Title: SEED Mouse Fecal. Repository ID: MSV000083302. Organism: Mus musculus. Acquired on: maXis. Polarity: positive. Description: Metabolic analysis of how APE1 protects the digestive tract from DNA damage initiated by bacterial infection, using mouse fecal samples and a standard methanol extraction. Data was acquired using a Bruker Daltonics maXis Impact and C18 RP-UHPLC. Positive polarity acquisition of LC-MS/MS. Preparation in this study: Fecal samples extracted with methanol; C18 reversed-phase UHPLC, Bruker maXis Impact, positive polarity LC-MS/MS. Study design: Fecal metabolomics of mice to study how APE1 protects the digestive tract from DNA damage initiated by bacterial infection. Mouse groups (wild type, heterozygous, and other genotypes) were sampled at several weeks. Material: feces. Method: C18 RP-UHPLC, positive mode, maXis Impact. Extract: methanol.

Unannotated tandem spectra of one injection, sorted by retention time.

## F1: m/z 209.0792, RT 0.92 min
(70.0662 45), (89.0400 58), (91.0541 34), (103.0542 37), (104.0491 33), (105.0315 33), (110.0712 46), (111.0826 31), (116.0505 44), (128.0518 119), (134.0624 98), (137.1026 35), (144.0449 690), (145.0481 156), (146.0596 96), (148.0408 239), (148.1144 31), (150.0910 31), (162.0552 999), (163.0573 156)

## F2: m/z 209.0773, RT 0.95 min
(84.0809 35), (89.0396 20), (91.0580 25), (105.0703 22), (106.0637 20), (116.0502 124), (120.0458 20), (120.0784 29), (123.0885 34), (128.0486 29), (133.0546 29), (134.0593 101), (136.0416 22), (136.0949 21), (138.1307 20), (144.0449 899), (145.0469 68), (148.0387 106), (150.1142 26), (151.0772 22), (162.0559 999), (163.0594 150), (164.0671 22)

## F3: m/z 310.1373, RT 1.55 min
(86.0944 41), (95.0594 39), (97.0277 39), (100.0392 43), (110.0712 61), (120.0811 180), (121.0261 79), (123.0795 39), (129.1021 82), (130.0629 44), (137.1075 836), (138.1113 110), (149.0609 43), (151.0412 39), (163.1232 59), (166.0890 131), (169.0485 45), (172.0600 44), (177.1057 39), (197.0438 45), (205.1665 95), (220.1816 106), (221.1657 371), (262.1902 124), (264.2086 495), (265.2113 55), (266.1860 250), (308.1979 999)

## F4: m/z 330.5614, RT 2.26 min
(84.0816 25), (130.0863 27), (134.0616 23), (144.0457 48), (162.0555 999), (163.0597 90), (174.0236 33), (184.0077 26), (190.0493 31), (192.0352 31), (200.0030 41), (202.0179 139), (206.0123 32), (208.0613 104), (210.0453 29), (218.0124 25), (220.0279 92), (236.0236 34), (238.0407 79), (246.0078 211), (254.0340 35), (256.0499 47), (264.0186 244), (265.0210 33), (268.1918 57), (282.0287 207), (283.0327 26), (300.0417 30)

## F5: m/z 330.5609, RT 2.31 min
(84.0818 64), (130.0862 35), (134.0604 34), (144.0456 59), (162.0553 999), (163.0579 76), (174.0232 44), (184.0074 27), (190.0506 39), (192.0341 42), (200.0020 35), (202.0180 145), (206.0121 32), (208.0609 45), (210.0448 38), (218.0113 29), (220.0292 77), (224.0226 23), (236.0238 29), (238.0389 71), (246.0072 206), (247.0103 26), (254.0337 42), (256.0488 39), (264.0184 216), (268.1926 60), (282.0285 215), (300.0393 31)

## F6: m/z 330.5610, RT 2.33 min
(84.0815 46), (130.0864 23), (134.0605 33), (144.0450 75), (162.0553 999), (163.0582 93), (174.0226 45), (184.0078 29), (190.0495 45), (192.0326 37), (200.0033 41), (202.0182 149), (206.0126 31), (208.0606 41), (210.0444 41), (218.0128 32), (220.0287 84), (224.0243 31), (236.0243 45), (238.0392 73), (246.0078 231), (254.0347 39), (256.0490 41), (264.0180 216), (268.1889 33), (282.0293 216), (283.0308 25), (300.0397 22)

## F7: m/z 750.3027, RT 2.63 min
(104.0712 44), (126.0557 214), (138.0558 185), (139.0525 38), (144.0664 34), (146.0817 54), (158.0455 32), (168.0665 113), (181.0615 536), (182.0630 55), (186.0769 153), (199.0710 88), (200.0558 380), (201.0596 39), (204.0871 278), (243.1001 37), (259.0931 563), (260.0958 61), (292.1398 78), (303.1194 999), (304.1222 132), (345.1292 36), (350.1451 84), (462.1725 88), (491.1893 74), (594.2497 71), (637.2454 35), (740.3067 75)

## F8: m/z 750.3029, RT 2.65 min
(104.0715 43), (126.0554 260), (138.0554 227), (139.0524 38), (144.0665 61), (146.0807 60), (158.0457 42), (168.0664 131), (181.0610 604), (182.0627 68), (186.0768 136), (199.0714 100), (200.0554 469), (201.0600 48), (204.0873 310), (205.0896 37), (243.0968 45), (259.0925 598), (260.0953 61), (292.1394 69), (303.1193 999), (304.1216 142), (321.1289 41), (350.1455 78), (462.1719 113), (491.1877 77), (594.2502 53), (740.3054 53)

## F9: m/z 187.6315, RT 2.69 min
(115.0546 933), (128.9363 364), (131.0616 381), (140.0486 333), (149.1051 999), (150.1128 346), (161.1079 495), (163.1253 386)

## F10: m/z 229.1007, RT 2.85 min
(84.0815 31), (115.0565 40), (118.0655 23), (120.0811 13), (123.0846 21), (128.0491 110), (132.0470 24), (142.0647 42), (143.0712 19), (144.0823 17), (146.0603 263), (147.0648 43), (167.0707 15), (168.0679 49), (170.0610 16), (174.0231 25), (182.0852 22), (183.0924 999), (184.0079 190), (184.0958 100), (185.0992 26), (186.0259 31), (192.0316 15), (202.0177 223), (220.0278 123), (221.0331 14), (222.0446 26), (229.0997 68)

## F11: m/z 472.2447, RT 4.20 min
(110.0720 21), (120.0810 11), (124.0763 37), (138.0922 12), (156.0774 24), (166.0881 15), (168.0663 75), (180.1023 999), (181.1059 121), (199.1815 17), (211.0654 23), (229.0760 29), (247.0863 23), (303.1712 155), (304.1736 41), (333.1767 15), (347.1603 178), (348.1622 29), (349.1715 10), (351.1832 32), (369.1944 22), (433.1561 19), (451.1670 24), (469.3094 24), (470.3142 10)

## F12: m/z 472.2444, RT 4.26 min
(84.0820 35), (107.0866 31), (120.0812 42), (124.0747 39), (130.0873 29), (131.0676 31), (133.1016 36), (137.0616 36), (159.1185 34), (168.0671 81), (180.1025 999), (181.1058 97), (223.0949 34), (227.1778 38), (235.0992 40), (271.1252 47), (303.1716 162), (315.1568 29), (333.1763 150), (344.1719 37), (347.1588 120), (348.1615 41), (351.1853 216), (352.1911 47), (369.1950 124), (405.2450 39), (433.1542 59), (451.1674 47)

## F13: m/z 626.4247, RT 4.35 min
(115.0875 18), (180.1028 30), (301.1528 18), (327.1684 105), (343.1678 31), (344.1733 30), (394.2175 20), (394.9770 16), (414.9793 15), (416.9749 19), (466.2339 269), (467.2391 161), (468.2460 113), (469.2486 34), (475.9968 16), (477.0015 22), (477.9974 19), (478.9942 28), (540.0070 37), (541.0088 112), (542.0100 32), (559.0212 43), (591.3160 84), (592.3185 37), (622.0296 36), (623.0316 999), (624.0361 255), (626.4252 32)

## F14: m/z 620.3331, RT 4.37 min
(206.1180 192), (250.1084 261), (269.9375 58), (277.1922 132), (289.9449 70), (290.9295 48), (331.9555 103), (351.9601 92), (353.9562 42), (363.1919 106), (373.1777 55), (373.9652 43), (391.1874 56), (393.9719 187), (413.9768 142), (415.9736 156), (454.2710 132), (455.2698 66), (455.9885 172), (457.9849 48), (466.2337 143), (472.2836 92), (475.9951 206), (477.9890 394), (540.0068 999), (541.0078 92), (558.0168 312), (559.0209 45)

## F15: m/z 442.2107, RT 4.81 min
(117.0344 40), (123.0439 41), (135.0809 60), (137.0601 999), (138.0638 120), (145.0294 185), (146.0321 41), (151.0760 47), (171.1157 45), (175.0386 64), (177.0553 519), (179.0698 74), (180.1022 70), (187.0419 41), (187.1127 43), (209.0818 47), (247.1227 72), (250.1446 59), (267.1708 53), (308.0699 313), (309.0765 80), (323.0966 54), (325.1081 92), (351.0873 293), (352.0908 80), (422.1611 90), (439.1860 68), (440.2048 55)

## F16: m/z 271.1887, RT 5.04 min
(93.0692 72), (95.0877 50), (99.0801 50), (107.0839 60), (109.1001 48), (121.1021 49), (123.0445 54), (123.0800 163), (131.0839 60), (137.0635 100), (145.1006 64), (147.1165 57), (149.1000 59), (151.0548 49), (159.1184 54), (175.1122 91), (254.2452 83), (271.1884 999)

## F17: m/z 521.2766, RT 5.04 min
(86.0968 37), (120.0813 17), (129.0676 23), (130.0646 25), (144.0801 24), (158.0848 24), (166.0879 19), (169.1349 30), (171.0928 41), (181.0966 23), (197.1084 94), (197.1281 97), (198.1124 22), (199.0862 37), (200.1435 55), (215.1181 110), (216.1215 17), (225.1210 18), (227.1550 69), (243.1152 19), (279.1672 25), (284.1783 27), (328.2024 86), (329.2011 24), (447.2935 603), (448.2990 145), (449.2969 18), (519.3141 999)

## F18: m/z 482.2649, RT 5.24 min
(109.0649 41), (109.1022 41), (114.0903 41), (128.0725 66), (133.1011 48), (145.1030 83), (158.1003 43), (162.1128 228), (169.1703 66), (175.1125 46), (176.1056 112), (188.1457 44), (189.1258 47), (193.0855 45), (196.1334 41), (241.1559 233), (245.1644 45), (251.1253 43), (289.1895 76), (317.1786 500), (318.1851 114), (335.1900 999), (336.1953 190), (337.1964 50), (353.2014 400), (353.2474 51), (354.2027 57), (418.2982 48)

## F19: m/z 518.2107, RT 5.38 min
(120.0834 43), (123.0412 41), (166.0866 202), (168.1013 96), (179.0947 139), (180.1026 61), (184.0726 38), (195.1022 32), (214.0350 127), (228.0490 380), (229.0533 32), (237.1074 28), (293.1865 33), (375.1176 63), (390.1739 91), (391.1694 27), (393.1271 999), (394.1290 247), (395.1337 94), (399.3271 52), (413.2357 55), (431.2458 109), (449.2563 86), (450.2633 30), (464.3572 41), (467.2706 47), (515.3343 186), (516.3367 106)

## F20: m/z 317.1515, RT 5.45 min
(96.0823 39), (106.0641 32), (109.1016 29), (120.0810 70), (121.0883 59), (123.0798 28), (123.1159 44), (124.0759 151), (134.0976 44), (138.0918 75), (147.1170 50), (151.1116 27), (159.1166 30), (166.0857 39), (180.0329 32), (180.1028 999), (181.1056 112), (196.0646 42), (204.0332 260), (205.0377 60), (206.0500 123), (218.0477 32), (222.0450 292), (223.0455 37), (224.0594 121), (240.0536 183), (242.0695 51), (258.0649 29)

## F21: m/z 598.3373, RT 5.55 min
(144.0449 14), (146.0603 34), (159.1173 14), (162.0554 999), (163.0584 93), (180.1019 23), (190.0502 412), (191.0536 57), (208.0608 599), (209.0642 61), (337.2546 24), (355.2637 50), (356.2682 17), (373.2749 14)

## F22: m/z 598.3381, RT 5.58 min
(123.0412 15), (137.0583 18), (144.0483 13), (145.1017 20), (146.0603 43), (159.1175 14), (162.0553 999), (163.0585 101), (177.1327 15), (180.1032 59), (181.0824 16), (188.0708 13), (190.0502 398), (191.0522 60), (205.0933 19), (207.0995 13), (208.0610 533), (209.0642 53), (309.1652 14), (319.2437 15), (337.2525 39), (341.1823 17), (351.1801 15), (355.2638 45), (356.2702 15), (373.2759 15), (413.2576 16), (595.3443 18)

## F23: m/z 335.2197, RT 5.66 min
(67.0546 62), (69.0710 88), (95.0862 83), (109.0657 80), (109.1003 105), (113.0603 66), (119.0887 94), (121.1007 72), (123.0454 85), (123.0823 73), (123.1169 95), (137.0970 58), (145.1020 129), (147.1188 64), (149.0985 206), (161.0952 82), (163.0764 82), (163.1127 56), (167.0322 56), (171.1188 68), (229.1584 57), (261.2214 80), (277.1328 59), (278.1490 59), (289.2139 57), (299.2045 71), (321.2655 59), (335.2187 999)

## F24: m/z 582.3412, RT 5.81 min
(128.0498 32), (146.0603 999), (147.0632 105), (159.1166 15), (161.1315 21), (162.0550 41), (174.0550 554), (175.0583 71), (190.0497 20), (192.0654 633), (193.0694 82), (208.0591 20), (337.2525 25), (338.2552 13), (355.2625 72), (356.2677 19), (373.2737 10)

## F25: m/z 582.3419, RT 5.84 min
(95.0858 62), (123.0411 114), (127.0857 126), (133.1003 51), (135.1164 47), (136.0410 58), (146.0604 999), (147.0640 63), (155.0824 191), (162.0555 90), (174.0553 530), (175.0581 108), (181.0856 46), (190.0517 59), (192.0648 530), (193.0680 56), (195.0996 47), (197.0793 46), (208.0606 72), (242.1138 114), (267.1230 111), (279.1210 47), (335.2205 53), (337.2329 61), (355.2654 108), (357.2751 48), (558.0168 84), (579.3390 74)

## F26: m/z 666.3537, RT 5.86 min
(70.0669 210), (127.0871 369), (155.0817 370), (157.0607 117), (157.0983 509), (167.0829 117), (185.0928 358), (191.0463 113), (209.0601 135), (214.1184 343), (224.1032 155), (226.1177 106), (242.1144 480), (254.1137 491), (255.1176 118), (288.0989 169), (295.1437 122), (306.1112 999), (307.1134 188), (313.1514 559), (314.1521 109), (323.1386 192), (337.2367 104), (341.1449 262), (345.1223 217), (363.1326 520), (364.1393 138), (444.1534 332)

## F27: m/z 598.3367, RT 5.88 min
(144.0451 13), (145.1014 10), (146.0604 44), (147.1165 17), (159.1165 16), (162.0551 999), (163.0583 95), (190.0500 444), (191.0535 60), (199.1498 11), (208.0607 689), (209.0639 85), (213.1645 13), (227.1432 14), (227.1786 13), (245.1528 33), (247.1690 15), (259.1683 14), (273.1873 13), (337.2529 22), (355.2635 408), (356.2673 121), (357.2690 16)

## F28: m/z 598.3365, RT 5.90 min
(144.0446 15), (145.1011 15), (146.0599 23), (147.1166 12), (159.1166 14), (162.0551 999), (163.0583 89), (190.0500 468), (191.0535 59), (199.1476 17), (208.0605 734), (209.0638 83), (209.1326 11), (213.1636 19), (227.1429 16), (227.1806 14), (245.1545 41), (247.1701 14), (254.2033 13), (255.2108 10), (259.1685 13), (273.1853 18), (319.2429 17), (337.2521 24), (338.2569 11), (355.2631 521), (356.2662 139), (357.2707 15)

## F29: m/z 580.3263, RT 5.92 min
(107.0849 41), (109.1012 46), (123.0418 80), (145.1039 40), (146.0602 416), (147.0635 57), (159.1183 40), (162.0552 999), (163.0579 79), (173.1322 36), (174.0555 279), (190.0500 327), (191.0534 59), (192.0659 332), (193.0813 68), (208.0605 520), (209.0634 93), (229.1593 37), (247.1712 40), (254.2066 41), (267.1192 57), (271.1802 41), (273.1867 38), (335.2207 73), (337.2526 56), (355.2629 679), (356.2666 195), (357.2704 39)

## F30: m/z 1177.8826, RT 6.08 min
(339.2685 70), (340.2720 17), (357.2791 999), (358.2823 289), (359.2854 35), (373.2735 12), (375.2892 186), (376.2927 49), (393.2996 20), (767.5804 27), (768.5835 14), (785.5906 128), (786.5941 68), (787.5980 18)

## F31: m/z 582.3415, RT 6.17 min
(128.0499 33), (145.1012 27), (146.0602 999), (147.0632 107), (147.1169 18), (159.1177 22), (161.1323 15), (174.0551 614), (175.0580 75), (192.0654 793), (193.0688 93), (199.1482 23), (209.1328 13), (213.1638 24), (227.1428 19), (227.1798 19), (245.1534 48), (247.1692 24), (254.2027 18), (255.2099 12), (259.1688 14), (273.1862 19), (319.2412 22), (337.2531 30), (355.2629 613), (356.2662 172), (357.2691 18), (373.2736 15)

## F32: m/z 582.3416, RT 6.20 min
(128.0493 38), (145.1011 23), (146.0602 999), (147.0638 105), (147.1176 15), (159.1172 28), (161.1319 12), (174.0551 602), (175.0583 81), (185.1328 13), (192.0657 739), (193.0691 87), (199.1481 27), (209.1335 15), (213.1643 26), (227.1431 20), (227.1797 20), (245.1537 52), (247.1710 21), (254.2028 19), (255.2088 16), (259.1698 16), (273.1846 22), (319.2425 21), (337.2517 29), (355.2631 635), (356.2663 189), (357.2699 26)

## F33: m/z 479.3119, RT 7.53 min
(109.1010 47), (123.0411 68), (123.0790 28), (135.0791 37), (165.0510 29), (165.0903 38), (181.0829 49), (184.0717 36), (187.0362 87), (193.0829 47), (197.0768 35), (223.0928 31), (237.1090 47), (255.1201 32), (265.1077 31), (267.1214 27), (293.1363 35), (306.2779 58), (315.2231 52), (316.2339 32), (327.1899 69), (395.2536 121), (396.2572 40), (461.2990 47), (476.3388 36), (477.3202 35), (477.3542 30), (479.3109 999)

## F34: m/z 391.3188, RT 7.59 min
(81.0704 48), (95.0873 49), (97.0645 58), (107.0855 47), (109.0984 54), (111.1170 49), (121.1047 33), (123.0440 999), (123.0816 42), (124.0476 65), (137.0610 148), (149.0251 53), (149.0599 324), (150.0602 85), (151.0720 63), (163.0756 255), (164.0814 34), (165.0904 75), (177.0904 105), (223.0923 35), (303.2346 35), (305.1707 36), (333.2748 143), (335.1817 34), (389.1885 52), (389.2286 47), (389.2625 34), (391.3205 185)

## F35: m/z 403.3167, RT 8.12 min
(97.0654 188), (99.0445 73), (107.0851 85), (109.0652 113), (109.1007 74), (113.0597 79), (119.0854 63), (123.0419 213), (123.0826 70), (137.0556 128), (145.0990 70), (159.1131 62), (165.0551 60), (177.0949 97), (181.0846 60), (183.0638 62), (193.0840 63), (197.0793 319), (203.0699 320), (211.0941 64), (219.1015 189), (221.0794 141), (255.1189 80), (271.1127 66), (277.1421 164), (401.2222 63), (401.3015 117), (403.3165 999)

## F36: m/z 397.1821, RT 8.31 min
(98.0650 40), (109.0669 39), (121.0982 47), (123.0408 166), (123.0792 84), (123.1166 97), (137.0590 999), (137.0975 72), (147.1155 50), (151.0735 57), (163.0737 155), (165.0524 47), (177.0902 314), (179.1033 76), (181.0812 111), (191.1054 166), (193.0832 81), (194.0887 45), (205.0805 50), (207.0982 80), (209.0796 94), (223.0914 40), (237.1093 62), (251.1251 47), (255.1215 43), (267.1162 71), (279.1212 46), (395.2023 57)

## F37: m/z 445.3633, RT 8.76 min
(97.0650 47), (107.0851 25), (109.0650 36), (115.0748 31), (123.0418 124), (123.0810 33), (135.1167 27), (137.0564 62), (165.0870 74), (167.0678 29), (179.0660 36), (179.1044 32), (181.0824 66), (183.0615 46), (193.0849 27), (195.0968 38), (197.0789 40), (205.1222 26), (221.0767 28), (223.0921 43), (235.1297 28), (237.1459 25), (251.1238 35), (255.1167 77), (295.1531 47), (443.2307 28), (443.3418 83), (445.3631 999)

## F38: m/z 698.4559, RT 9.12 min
(123.0412 138), (133.0836 77), (137.0559 72), (139.0735 46), (177.1120 43), (179.0682 64), (181.0837 97), (183.0621 58), (193.0828 53), (195.1003 58), (197.0764 123), (209.0798 55), (211.0923 64), (223.0914 63), (237.1080 64), (249.1085 43), (251.1233 63), (255.1198 101), (295.1490 66), (311.1460 78), (313.1638 52), (329.1555 81), (337.1593 52), (341.1513 87), (369.1914 65), (383.1992 45), (387.2066 43), (698.4537 999)

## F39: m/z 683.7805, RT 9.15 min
(89.0582 47), (123.0421 142), (123.0788 46), (137.0562 96), (179.0668 42), (179.1019 53), (181.0824 43), (193.0817 51), (195.0965 65), (197.0752 51), (209.0791 57), (211.0955 51), (223.0941 46), (237.1107 123), (239.0897 37), (251.1260 39), (253.1070 37), (295.1501 82), (307.1427 40), (313.1591 38), (327.1398 44), (329.1545 69), (341.1565 62), (367.1756 39), (369.1879 47), (389.2446 38), (681.3179 42), (683.7767 999)

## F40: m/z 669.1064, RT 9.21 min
(89.0596 48), (117.0900 52), (123.0406 170), (123.0803 79), (123.1152 44), (137.0567 79), (179.0698 49), (181.0825 110), (193.0816 74), (195.0968 79), (197.0777 62), (209.0773 46), (223.0925 45), (237.1100 101), (253.1018 54), (255.1188 78), (271.1128 53), (277.1390 49), (295.1476 46), (307.1482 43), (313.1597 43), (329.1543 77), (330.1606 42), (341.1563 62), (351.1772 47), (369.1832 75), (667.4175 42), (669.1008 999)

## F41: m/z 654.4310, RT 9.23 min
(115.0731 48), (117.0889 43), (123.0402 157), (123.0808 51), (137.0570 58), (177.0878 44), (179.0665 50), (181.0804 64), (197.0753 57), (209.0753 47), (223.0923 52), (235.1288 66), (237.1082 71), (251.1201 53), (253.1378 56), (255.1177 88), (267.1178 44), (311.1458 66), (323.1432 66), (329.1555 110), (341.1552 61), (345.1492 45), (351.1801 47), (351.2115 43), (367.1703 48), (447.2888 45), (651.3542 47), (654.4263 999)

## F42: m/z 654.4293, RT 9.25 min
(117.0904 40), (123.0410 159), (133.0834 48), (137.0561 142), (179.1037 56), (181.0801 72), (193.0826 45), (195.0980 94), (197.0759 88), (209.0762 104), (221.0759 42), (221.1141 50), (237.1058 73), (239.0905 41), (251.1225 55), (253.1017 51), (255.1155 47), (295.1457 57), (313.1571 43), (323.1432 43), (325.1611 53), (329.1510 74), (337.1577 69), (341.1523 57), (343.1747 42), (351.1694 43), (365.1968 51), (654.4246 999)

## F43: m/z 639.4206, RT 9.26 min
(89.0598 47), (117.0899 84), (123.0394 89), (123.0813 48), (137.0567 78), (151.1500 41), (164.0792 48), (181.0810 58), (195.0965 49), (197.0767 74), (209.0781 78), (221.1137 52), (223.0924 53), (237.1082 68), (251.0860 40), (251.1230 44), (255.1209 47), (295.1482 56), (323.1443 43), (329.1527 62), (341.1550 46), (353.1524 43), (367.1693 40), (381.1819 42), (389.2426 41), (447.2922 42), (635.9034 44), (639.4135 999)

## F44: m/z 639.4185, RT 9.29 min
(121.1018 56), (123.0402 204), (137.0554 80), (179.0681 63), (181.0821 118), (193.0832 116), (195.0961 125), (197.0780 109), (209.0768 108), (211.0951 75), (223.0939 67), (237.1086 72), (255.1166 93), (269.1311 59), (283.1148 69), (285.1316 69), (307.1478 63), (309.1655 54), (323.1441 82), (325.1609 55), (329.1554 120), (351.1763 58), (353.1515 56), (357.1487 76), (365.1884 54), (369.1877 56), (637.3536 62), (639.4160 999)

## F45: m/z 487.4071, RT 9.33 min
(97.0645 27), (109.1005 33), (115.0732 17), (121.1002 33), (123.0411 90), (123.0786 34), (137.0550 57), (153.0925 17), (169.0851 17), (179.0668 21), (179.1032 30), (181.0822 38), (183.0602 18), (193.0815 24), (195.0989 28), (197.0752 47), (209.0760 77), (211.0922 21), (223.0910 19), (235.1312 16), (237.1084 21), (237.1452 22), (251.1224 16), (255.1170 33), (265.1407 28), (267.1153 28), (485.3902 107), (487.4069 999)

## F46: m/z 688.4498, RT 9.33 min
(89.0598 36), (117.0912 41), (123.0412 120), (133.0847 43), (137.0568 86), (175.1319 48), (179.1023 49), (181.0833 72), (183.0597 50), (195.0972 54), (197.0766 67), (209.0763 59), (223.0896 39), (235.1262 40), (237.1054 49), (253.1009 60), (255.1178 53), (267.1168 54), (271.1114 39), (325.1574 39), (329.1524 129), (369.1841 38), (385.1805 42), (387.1943 56), (685.4220 46), (686.4283 43), (686.5351 34), (688.4457 999)

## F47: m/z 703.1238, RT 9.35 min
(117.0889 45), (123.0416 137), (133.0845 77), (137.0575 77), (179.0657 45), (181.0807 61), (195.0970 59), (197.0773 83), (209.0758 51), (211.0936 46), (223.0909 44), (235.1274 41), (251.1203 49), (253.1013 46), (255.1195 76), (267.1204 55), (269.1357 41), (309.1642 39), (313.1591 55), (325.1602 55), (329.1532 64), (341.1513 50), (345.1468 43), (385.1785 52), (701.3478 42), (701.4799 54), (701.5290 66), (703.1190 999)

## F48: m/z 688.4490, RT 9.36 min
(89.0575 58), (99.0806 61), (123.0407 142), (123.0787 43), (137.0556 55), (138.0631 43), (157.1209 59), (175.1302 48), (179.0672 43), (181.0813 62), (183.0595 54), (193.0808 73), (195.0956 70), (197.0770 123), (209.0763 60), (223.0893 49), (237.1091 68), (253.1034 42), (255.1171 78), (295.1493 42), (311.1435 57), (313.1602 46), (329.1532 139), (383.1989 50), (385.1787 43), (685.4344 42), (685.5320 51), (688.4453 999)

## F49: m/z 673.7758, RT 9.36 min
(117.0915 40), (123.0401 109), (123.0795 32), (133.0842 35), (137.0542 69), (153.0520 28), (177.0906 27), (181.0820 59), (193.0829 48), (195.0978 41), (197.0752 70), (207.0946 26), (209.0747 47), (211.0920 39), (233.1727 29), (235.1277 31), (237.1071 43), (255.1181 37), (267.1140 43), (311.1412 35), (325.1585 33), (329.1524 46), (353.1538 34), (369.1892 27), (403.1901 27), (671.5124 59), (672.1657 56), (673.7689 999)

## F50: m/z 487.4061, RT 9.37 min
(97.0641 40), (109.1005 25), (123.0408 193), (123.0779 44), (137.0543 68), (137.0957 37), (153.0491 27), (165.0486 32), (181.0819 69), (183.0596 28), (191.0651 33), (193.0809 28), (195.0962 52), (197.0763 73), (207.0976 68), (209.0752 116), (211.0909 54), (221.0770 28), (223.0936 62), (237.1033 35), (253.0965 32), (255.1249 42), (281.1344 33), (431.3405 30), (484.3587 39), (485.2580 26), (485.3886 111), (487.4054 999)

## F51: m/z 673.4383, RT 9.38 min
(89.0594 36), (123.0407 99), (123.0785 35), (137.0556 86), (175.1299 45), (179.0656 47), (181.0806 61), (183.0609 41), (193.0818 42), (195.0970 44), (197.0763 38), (209.0763 46), (223.0915 38), (237.1070 66), (251.1212 35), (253.1003 33), (255.1168 57), (267.1167 31), (329.1526 70), (367.1683 31), (369.1828 35), (389.2487 30), (447.2860 34), (505.3232 49), (671.3581 30), (671.5024 47), (671.9180 32), (673.4317 999)
